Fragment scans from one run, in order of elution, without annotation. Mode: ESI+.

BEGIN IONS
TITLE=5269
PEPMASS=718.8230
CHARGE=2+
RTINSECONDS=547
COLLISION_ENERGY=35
244.1291 999
511.2509 819
654.7949 757
171.0764 751
756.3267 576
681.3174 556
628.2686 512
414.1982 488
655.2957 449
169.0972 396
798.3379 344
448.1982 294
926.3931 250
1193.5187 247
155.0815 244
268.1292 244
728.3314 241
143.0815 232
141.1022 226
682.3208 201
127.0867 198
1023.4437 195
512.2590 182
101.0713 178
286.1031 175
757.3292 174
339.1662 171
1065.4547 164
END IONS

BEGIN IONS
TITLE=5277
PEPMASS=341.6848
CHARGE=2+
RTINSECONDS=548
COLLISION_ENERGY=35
70.0658 999
439.2408 380
156.0769 279
277.6556 262
127.0866 190
329.1930 173
110.0715 166
115.0867 131
457.2518 125
278.1579 122
84.0813 106
213.1232 91
226.1186 90
225.0975 89
175.1193 87
127.0389 81
411.2446 69
69.9139 69
101.0715 68
244.1292 65
67.2065 65
440.2218 64
354.2245 62
64.5018 60
197.1031 60
394.2187 59
129.0658 59
67.1059 59
END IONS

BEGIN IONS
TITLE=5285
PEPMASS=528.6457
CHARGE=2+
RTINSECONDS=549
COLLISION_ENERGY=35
136.0618 999
549.2882 160
508.0031 142
428.0365 134
229.1177 116
127.0865 108
155.0816 91
266.6346 80
201.0691 79
293.0988 77
447.2196 75
275.1482 67
129.1024 63
169.0972 62
304.8694 62
532.2632 60
240.1706 56
187.1080 52
410.0267 48
478.2148 44
204.6052 41
END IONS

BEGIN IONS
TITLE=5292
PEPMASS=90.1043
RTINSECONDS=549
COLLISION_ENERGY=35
70.0289 999
82.9594 932
83.0698 884
70.0331 842
61.9350 831
53.0606 799
70.0543 781
END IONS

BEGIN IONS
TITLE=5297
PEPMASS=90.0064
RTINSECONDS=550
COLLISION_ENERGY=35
67.4661 999
67.3898 906
73.1909 801
70.0672 787
52.6964 774
67.4262 757
67.4035 684
76.2030 656
64.8815 640
62.1952 608
END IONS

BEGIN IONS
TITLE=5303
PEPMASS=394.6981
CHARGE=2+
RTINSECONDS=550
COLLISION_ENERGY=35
309.6457 999
143.1179 739
86.0606 658
86.0970 378
505.2358 338
310.1466 321
70.0658 206
143.0815 168
618.2836 107
171.0763 96
245.1242 89
68.0502 87
171.1130 84
129.1022 67
448.2147 65
90.0554 64
506.2393 61
489.2410 59
115.0868 55
207.3129 50
84.0812 50
619.2921 50
344.1567 44
680.7020 43
558.9788 42
67.1882 42
127.0502 41
144.1212 41
END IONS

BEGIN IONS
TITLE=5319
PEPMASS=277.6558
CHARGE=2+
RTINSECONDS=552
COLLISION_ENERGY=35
70.0658 999
127.0867 671
400.2301 663
155.0815 261
329.1928 236
255.1450 183
175.1191 180
148.0603 164
129.1024 129
249.1453 115
211.0714 105
130.0499 100
401.2321 97
156.0767 94
84.0813 69
312.1670 60
141.1023 54
158.0925 53
272.1713 52
383.2032 50
140.0818 50
102.0554 48
115.0868 48
110.0715 46
128.0901 44
71.0692 43
84.0449 43
194.0448 42
END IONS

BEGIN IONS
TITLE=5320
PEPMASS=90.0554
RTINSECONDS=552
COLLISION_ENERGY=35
90.0555 999
70.0777 155
73.0287 139
72.9605 137
END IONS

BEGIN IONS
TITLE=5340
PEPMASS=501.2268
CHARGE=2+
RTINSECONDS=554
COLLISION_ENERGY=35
379.6842 999
173.0557 956
86.0606 705
758.3608 623
70.0658 517
299.1349 385
645.3127 355
329.1932 338
145.0606 337
380.1858 318
101.0714 291
156.0767 281
255.1450 258
171.0765 249
155.0812 214
460.2339 204
143.0815 201
312.1664 180
199.0715 177
759.3622 176
129.1022 174
175.1191 173
110.0717 172
84.0449 163
86.0970 148
212.1390 145
216.0981 135
198.0875 133
END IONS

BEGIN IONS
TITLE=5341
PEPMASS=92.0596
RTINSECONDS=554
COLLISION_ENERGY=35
59.9287 999
92.0596 960
73.0160 834
84.9220 825
END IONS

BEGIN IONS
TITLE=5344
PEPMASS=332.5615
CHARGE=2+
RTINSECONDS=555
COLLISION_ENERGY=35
123.0555 999
136.0618 901
97.0289 138
348.0702 79
428.0362 68
124.0588 47
232.0829 46
173.0921 44
END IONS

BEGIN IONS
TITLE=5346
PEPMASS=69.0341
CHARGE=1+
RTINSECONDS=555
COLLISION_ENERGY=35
69.0342 999
53.0030 260
67.1233 200
62.0493 185
67.2040 183
67.2399 177
57.6569 157
62.0359 155
58.1988 154
61.8895 154
END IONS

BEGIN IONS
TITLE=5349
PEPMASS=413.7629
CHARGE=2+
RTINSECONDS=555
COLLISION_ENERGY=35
70.0658 999
127.0868 508
86.0970 442
120.0810 389
129.1024 259
244.1655 252
226.1548 236
233.1654 232
155.0817 203
566.3671 180
202.6530 154
156.0771 131
86.0605 123
84.0814 117
187.1077 112
110.0716 107
304.8660 105
323.2076 100
171.0765 97
283.6867 90
261.1599 83
90.0555 79
671.3348 79
169.0975 78
567.3708 68
158.0926 64
130.0862 59
101.0713 56
END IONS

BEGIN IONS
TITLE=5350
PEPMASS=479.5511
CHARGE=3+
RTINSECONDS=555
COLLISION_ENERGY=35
533.2333 999
533.7353 437
448.1992 431
101.0712 364
149.0232 302
244.1292 281
798.3357 272
171.0762 260
628.2687 238
534.2360 220
143.0816 196
399.6724 196
129.1023 190
299.0612 189
304.8674 181
223.0638 178
268.1289 167
448.7009 161
169.0970 154
363.1635 152
129.0659 151
504.7241 149
205.1270 138
127.0868 133
155.0815 133
225.0429 125
799.3381 123
400.1753 119
END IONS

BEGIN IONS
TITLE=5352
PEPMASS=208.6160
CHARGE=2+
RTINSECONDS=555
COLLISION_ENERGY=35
123.0555 999
87.0446 667
60.0452 640
175.1189 562
272.1714 440
329.1926 297
70.0658 253
117.0659 250
136.5895 162
129.1024 123
145.0605 123
112.0873 99
158.0922 89
116.0709 79
84.0813 71
127.0868 63
139.0868 63
215.1136 58
72.0814 57
394.0993 55
312.1663 54
227.1453 52
411.6695 52
265.4555 50
186.1234 48
140.0815 46
315.0625 45
300.9071 44
END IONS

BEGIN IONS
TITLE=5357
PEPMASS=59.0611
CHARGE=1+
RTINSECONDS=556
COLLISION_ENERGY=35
59.0611 999
END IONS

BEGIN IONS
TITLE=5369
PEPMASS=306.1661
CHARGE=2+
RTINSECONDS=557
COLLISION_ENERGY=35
70.0658 999
127.0868 624
457.2523 349
155.0815 299
277.6559 180
329.1934 174
386.2148 156
175.1190 128
312.1673 123
159.0765 97
189.0868 87
217.0821 86
90.0555 82
458.2538 80
215.1030 71
440.2254 67
84.0450 63
204.7667 63
110.0716 63
129.1026 61
171.0766 59
62.2409 58
64.7054 58
144.0658 57
112.0870 57
116.0706 57
204.7581 56
70.1294 56
END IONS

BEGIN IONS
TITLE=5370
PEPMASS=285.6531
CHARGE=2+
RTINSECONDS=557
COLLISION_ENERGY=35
70.0658 999
127.0867 445
416.2250 421
116.0709 374
227.1026 288
154.0611 234
175.1191 232
110.0716 195
269.1244 186
252.0981 157
115.0869 151
112.0872 151
255.1453 139
155.0815 126
158.0923 117
329.1932 114
257.1423 94
84.0450 82
272.1711 80
226.1186 75
251.1140 73
268.1408 70
224.1026 68
417.2280 66
304.8715 54
140.0819 54
181.0972 52
426.2090 48
END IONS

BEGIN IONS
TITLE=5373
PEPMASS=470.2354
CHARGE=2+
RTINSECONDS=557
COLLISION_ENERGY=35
70.0658 999
625.3047 537
147.0764 423
197.1032 362
455.2360 312
171.0764 286
427.2409 282
361.6823 255
90.0555 248
86.0606 234
597.3100 231
626.3085 185
214.1299 165
485.2352 160
397.2013 152
169.0972 137
315.1663 120
141.1023 120
362.1837 115
242.1135 114
425.7116 94
143.0816 93
765.3983 93
115.0868 87
347.6851 82
188.1030 80
456.2390 76
155.0814 75
END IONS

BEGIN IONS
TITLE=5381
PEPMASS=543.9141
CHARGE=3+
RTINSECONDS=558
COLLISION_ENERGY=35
136.0618 999
171.0763 411
145.0609 393
460.2334 335
372.2242 323
743.3890 287
137.0652 284
729.3445 278
173.0559 275
671.8298 267
429.0384 258
244.1293 256
372.1968 246
329.1925 243
729.8435 241
127.0867 237
672.3311 236
628.3137 234
428.0367 216
244.1653 214
301.1870 206
129.1024 198
255.1451 192
143.0818 191
155.0816 187
757.8528 164
348.0709 155
204.2887 152
END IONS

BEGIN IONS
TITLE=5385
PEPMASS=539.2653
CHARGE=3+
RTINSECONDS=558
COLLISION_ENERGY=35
171.0764 999
501.5847 937
442.7270 924
244.1655 896
301.1868 841
643.3383 835
501.2520 739
372.2238 729
704.3466 681
129.1024 663
695.3497 655
143.0815 579
301.0593 569
771.3978 560
127.0868 520
295.6557 504
528.3166 492
884.4422 415
226.1546 413
751.3737 410
155.0816 406
732.3416 403
772.4012 396
299.0633 368
443.2298 368
242.1142 366
590.3062 363
225.0430 352
END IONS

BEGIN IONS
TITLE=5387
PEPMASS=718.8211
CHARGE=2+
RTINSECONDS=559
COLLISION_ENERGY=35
244.1290 999
654.7941 959
511.2509 909
655.2953 615
414.1980 609
171.0764 570
681.3193 490
628.2679 489
756.3263 410
798.3367 396
169.0970 328
448.1982 313
268.1288 276
926.3951 260
617.2790 251
1193.5187 244
143.0816 226
895.3897 217
728.3321 207
1065.4542 196
155.0815 193
127.0868 187
533.2338 187
141.1022 186
339.1669 172
757.3297 162
1023.4506 161
286.1030 141
END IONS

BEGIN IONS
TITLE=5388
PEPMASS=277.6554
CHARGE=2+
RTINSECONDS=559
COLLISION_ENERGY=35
149.0234 999
70.0658 112
132.0115 67
130.0501 56
57.0707 52
END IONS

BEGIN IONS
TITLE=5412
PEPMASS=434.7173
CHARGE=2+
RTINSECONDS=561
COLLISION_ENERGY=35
70.0658 999
625.3043 354
244.1291 204
455.2357 194
129.1025 183
597.3104 172
171.0765 167
86.0607 166
427.2406 165
86.0969 134
169.0975 129
84.0815 129
127.0868 129
197.1035 125
414.1993 110
214.1302 101
159.0766 99
202.0819 95
361.6829 92
362.1837 92
313.1570 91
115.0871 88
304.8727 88
141.1024 84
66.9860 82
524.2914 82
207.3158 79
242.1130 78
END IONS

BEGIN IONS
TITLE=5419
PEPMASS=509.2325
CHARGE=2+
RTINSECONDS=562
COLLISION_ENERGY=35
86.0970 999
732.3267 345
588.2738 338
129.1025 196
171.0764 191
258.1453 178
84.0813 177
145.0609 169
86.0607 166
173.0556 145
586.2570 127
733.3268 124
171.1126 116
127.0866 105
127.0505 102
286.1396 95
115.0870 94
112.0869 94
345.1888 94
294.6411 82
201.1230 80
155.0814 79
109.0504 76
675.3043 75
859.8490 73
79.6212 71
264.9772 70
76.0924 69
END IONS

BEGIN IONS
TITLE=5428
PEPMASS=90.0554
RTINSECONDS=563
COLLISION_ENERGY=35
90.0553 999
64.7000 277
79.4605 237
64.6707 216
67.2941 207
67.3394 203
64.7227 201
70.0546 194
61.1364 187
67.3473 186
88.1451 177
51.5528 176
END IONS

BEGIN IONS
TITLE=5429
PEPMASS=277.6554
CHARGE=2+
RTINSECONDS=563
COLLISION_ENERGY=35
70.0658 999
400.2306 535
127.0867 513
148.0604 405
130.0500 293
102.0553 241
329.1938 182
155.0814 175
255.1447 161
304.8699 146
84.0813 128
84.0449 123
175.1188 117
249.1446 105
129.1024 104
203.4017 101
60.0452 96
140.0818 77
156.0769 77
401.2332 77
148.0799 74
268.1400 66
312.1663 64
198.1241 61
211.0714 58
269.1414 54
218.0655 52
272.1714 52
END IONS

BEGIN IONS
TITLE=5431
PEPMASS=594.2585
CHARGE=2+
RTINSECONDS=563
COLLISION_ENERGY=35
758.3611 999
299.1351 421
159.0763 409
129.1023 358
86.0604 345
379.6841 332
171.0764 319
141.0658 304
187.0712 299
759.3626 249
155.0814 234
173.0559 229
886.4216 210
145.0607 207
329.1927 199
188.1035 177
213.0874 175
143.0816 172
102.0553 170
645.3115 168
186.1235 159
284.0875 138
101.0714 136
191.0659 135
127.0865 134
127.0501 128
84.0448 125
84.0812 118
END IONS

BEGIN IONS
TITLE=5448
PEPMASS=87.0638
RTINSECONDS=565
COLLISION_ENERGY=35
69.0342 999
70.0375 83
68.0502 45
END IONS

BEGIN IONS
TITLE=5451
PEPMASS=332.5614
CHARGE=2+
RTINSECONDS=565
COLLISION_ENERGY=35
123.0555 999
136.0618 908
97.0289 126
348.0703 79
428.0369 61
232.0831 53
124.0588 42
END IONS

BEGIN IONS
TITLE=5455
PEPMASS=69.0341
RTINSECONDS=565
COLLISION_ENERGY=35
69.0342 999
53.0030 293
53.9982 51
51.5304 36
51.6976 32
57.4886 30
55.5388 29
57.4535 27
55.1743 26
51.6565 26
55.4823 25
62.0986 24
END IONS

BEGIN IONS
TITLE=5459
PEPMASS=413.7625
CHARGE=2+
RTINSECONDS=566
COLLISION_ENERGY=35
70.0658 999
86.0970 792
120.0811 588
233.1648 495
226.1548 473
129.1024 436
244.1656 427
566.3649 382
127.0867 359
283.6861 289
323.2075 187
155.0811 180
156.0767 174
84.0814 161
567.3681 150
104.0710 145
469.3134 136
86.0606 126
110.0715 124
147.1129 117
187.1076 115
141.1020 98
171.0763 85
284.1879 76
274.6811 76
126.0550 65
261.1603 65
87.1000 61
END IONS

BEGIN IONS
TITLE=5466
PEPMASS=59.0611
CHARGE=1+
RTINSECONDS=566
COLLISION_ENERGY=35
59.0612 999
58.0660 13
END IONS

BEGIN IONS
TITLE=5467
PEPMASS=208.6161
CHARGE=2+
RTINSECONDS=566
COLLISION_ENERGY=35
60.0452 999
175.1190 964
272.1717 712
329.1927 457
70.0658 436
117.0662 433
136.5895 263
123.0554 228
145.0606 203
127.0869 160
87.0447 158
158.0928 150
115.0869 102
149.0600 98
116.0709 98
215.1134 97
255.1455 96
70.0295 86
330.1964 77
155.0816 71
312.1660 65
129.1024 63
62.3759 61
99.0556 61
273.1744 60
114.1031 59
162.0548 57
210.9274 56
END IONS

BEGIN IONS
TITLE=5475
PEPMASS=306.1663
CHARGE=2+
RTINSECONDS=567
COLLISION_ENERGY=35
70.0658 999
127.0867 816
329.1934 450
457.2515 436
155.0815 313
277.6559 243
175.1190 231
440.2245 197
255.1450 153
101.0714 147
458.2542 119
115.0871 96
84.0451 92
312.1669 91
386.2156 90
158.0925 89
132.0117 88
215.1135 83
272.1720 77
159.0767 68
84.0814 65
212.1400 60
128.0899 60
172.1084 55
306.1649 55
330.1960 54
439.2422 53
130.0501 53
END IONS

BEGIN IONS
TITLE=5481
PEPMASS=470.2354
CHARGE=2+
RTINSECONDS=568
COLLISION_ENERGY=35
70.0658 999
625.3047 585
147.0764 477
197.1033 353
455.2358 353
427.2410 307
361.6823 304
171.0764 290
597.3104 251
90.0555 244
86.0606 234
214.1297 194
397.2013 178
626.3074 165
169.0971 157
485.2352 153
141.1022 130
315.1663 129
242.1134 123
362.1832 114
143.0815 96
339.1659 95
347.6854 94
155.0815 91
313.1561 87
188.1031 81
397.7022 81
226.1187 80
END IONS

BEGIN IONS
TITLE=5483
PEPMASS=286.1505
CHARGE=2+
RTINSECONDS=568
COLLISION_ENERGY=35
286.1507 999
70.0658 246
116.0708 174
227.1026 141
154.0611 122
269.1242 90
252.0978 88
416.2249 85
127.0867 83
175.1190 77
112.0872 62
115.0869 57
158.0924 49
84.0449 44
251.1139 40
268.1403 37
226.1186 36
155.0815 30
255.1451 24
181.0972 24
329.1929 21
224.1031 20
113.0713 19
209.0922 18
241.1299 18
157.1083 16
129.0659 15
244.1291 14
END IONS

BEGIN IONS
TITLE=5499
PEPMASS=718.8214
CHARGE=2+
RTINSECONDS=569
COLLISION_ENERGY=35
654.7930 999
511.2512 943
244.1292 875
655.2947 735
171.0764 689
414.1978 606
681.3193 596
628.2670 565
756.3254 422
169.0971 385
798.3384 327
155.0813 308
533.2314 295
143.0813 278
448.1979 270
926.3969 268
268.1289 237
1193.5127 232
728.3311 213
895.3890 209
127.0866 197
101.0713 196
141.1021 195
512.2542 178
682.3222 176
1023.4467 175
617.2771 168
448.6995 167
END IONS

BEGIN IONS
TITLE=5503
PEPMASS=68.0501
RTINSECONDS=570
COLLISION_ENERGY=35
68.0502 999
53.0030 86
59.8127 19
59.0164 18
62.0874 17
57.7238 15
59.9060 15
57.5792 14
51.6896 14
63.4987 14
55.6419 13
53.7163 12
END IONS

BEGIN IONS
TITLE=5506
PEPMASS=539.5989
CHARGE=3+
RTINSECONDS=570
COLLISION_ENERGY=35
301.1871 999
171.0764 986
244.1655 865
501.2505 772
643.3378 679
372.2244 679
528.3148 664
129.1024 645
143.0815 572
704.3493 536
771.3956 528
442.7280 515
295.6553 490
501.9185 480
618.2986 469
694.8486 454
127.0868 429
590.3032 406
501.5864 391
644.3429 390
751.3701 390
732.3409 366
147.1128 355
304.8656 321
226.1546 319
300.0624 315
155.0815 314
714.3773 310
END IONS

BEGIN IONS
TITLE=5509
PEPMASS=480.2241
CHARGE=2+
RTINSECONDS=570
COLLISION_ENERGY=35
70.0658 999
129.1024 452
101.0713 413
86.0606 254
588.3001 246
299.1715 217
190.0977 179
156.0770 173
84.0815 169
173.0561 167
129.0660 162
186.1238 145
533.2338 139
145.0610 134
299.0623 124
244.0930 121
223.0641 120
127.0868 119
171.0766 114
155.0813 110
201.1233 104
238.1184 96
589.3003 95
294.6524 95
198.0873 94
400.1722 90
86.0971 80
169.0974 79
END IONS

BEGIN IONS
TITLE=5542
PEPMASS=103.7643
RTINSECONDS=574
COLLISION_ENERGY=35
87.0446 999
86.0606 256
69.0342 228
END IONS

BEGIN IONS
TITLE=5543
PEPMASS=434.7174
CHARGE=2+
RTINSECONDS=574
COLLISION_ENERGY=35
70.0658 999
169.0972 377
625.3049 262
86.0606 199
455.2361 197
201.0694 195
427.2411 195
171.0765 169
197.1033 166
323.1575 154
127.0866 147
597.3100 142
104.0710 130
244.1292 123
416.1781 112
129.1022 110
361.6825 103
626.3063 103
155.0816 96
214.1302 95
313.1557 86
141.1022 86
84.0814 85
86.0971 79
72.0815 75
235.0574 73
242.1140 70
362.1834 67
END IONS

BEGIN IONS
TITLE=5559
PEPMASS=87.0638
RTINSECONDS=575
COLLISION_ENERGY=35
69.0342 999
70.0375 113
68.0503 51
END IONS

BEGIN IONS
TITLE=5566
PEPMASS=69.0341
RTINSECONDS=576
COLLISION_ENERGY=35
69.0342 999
53.0030 241
53.9982 52
67.0542 23
57.1144 22
59.8317 21
57.5652 20
67.1921 18
END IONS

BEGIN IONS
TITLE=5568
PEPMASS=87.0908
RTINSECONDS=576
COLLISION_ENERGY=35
69.0342 999
70.0375 182
68.0501 47
END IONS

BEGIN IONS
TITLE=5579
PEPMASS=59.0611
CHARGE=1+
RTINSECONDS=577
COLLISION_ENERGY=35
59.0611 999
50.0451 7
END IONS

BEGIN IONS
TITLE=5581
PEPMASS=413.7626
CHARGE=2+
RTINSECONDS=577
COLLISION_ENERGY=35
86.0969 999
70.0658 959
120.0810 791
233.1648 622
226.1550 583
244.1657 559
129.1024 515
566.3655 444
104.0710 366
283.6863 265
127.0869 236
323.2081 194
84.0814 181
567.3690 181
156.0770 146
284.1877 146
469.3133 135
261.1601 127
110.0716 121
87.0447 119
155.0818 108
86.0607 96
126.0551 94
234.1682 80
227.1580 76
372.2618 66
147.1128 65
130.1054 65
END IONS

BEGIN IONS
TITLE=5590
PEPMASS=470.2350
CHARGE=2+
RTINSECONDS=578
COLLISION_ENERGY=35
70.0658 999
625.3049 642
147.0764 534
455.2362 359
427.2410 334
361.6816 321
197.1032 301
597.3088 280
86.0606 274
171.0766 271
397.2011 259
626.3068 243
90.0555 218
169.0970 202
485.2347 197
214.1297 180
362.1841 152
141.1022 129
104.0711 126
242.1137 117
339.1664 116
315.1661 115
425.7122 113
456.2396 96
143.0815 95
481.2522 89
397.7022 88
347.6847 84
END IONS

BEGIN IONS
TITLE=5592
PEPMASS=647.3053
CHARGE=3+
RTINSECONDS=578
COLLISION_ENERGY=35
647.3047 999
426.2091 283
671.8286 202
171.0764 173
757.8536 154
197.1031 107
672.3313 101
743.3860 101
169.1085 100
758.3549 98
312.1665 92
329.1927 88
409.1819 85
255.1446 85
1042.4939 82
230.0767 78
598.2562 77
641.6306 73
427.2113 70
441.2905 64
758.8527 62
347.1763 60
291.1138 60
143.0814 59
284.1595 58
672.8285 57
157.1083 56
300.1187 54
END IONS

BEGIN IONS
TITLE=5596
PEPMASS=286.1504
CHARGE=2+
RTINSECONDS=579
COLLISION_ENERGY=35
286.1507 999
70.0658 222
116.0708 159
227.1025 131
154.0611 111
252.0979 87
269.1244 86
127.0867 74
175.1189 74
112.0872 70
416.2248 67
115.0868 58
158.0925 50
84.0450 50
268.1401 42
251.1136 40
226.1185 35
209.0921 26
181.0970 25
110.0716 24
224.1027 24
155.0816 23
241.1292 22
257.1421 18
255.1450 17
329.1930 16
113.0713 16
272.1717 13
END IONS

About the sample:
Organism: Bacteroides fragilis
Mass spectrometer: Thermo Q-Exactive HF
Treatment: 13C-labelled inulin tracer
Method: HILIC-HRMS
Time: 24 h
Material: microbial cells
Strain: ATCC 25285
Project: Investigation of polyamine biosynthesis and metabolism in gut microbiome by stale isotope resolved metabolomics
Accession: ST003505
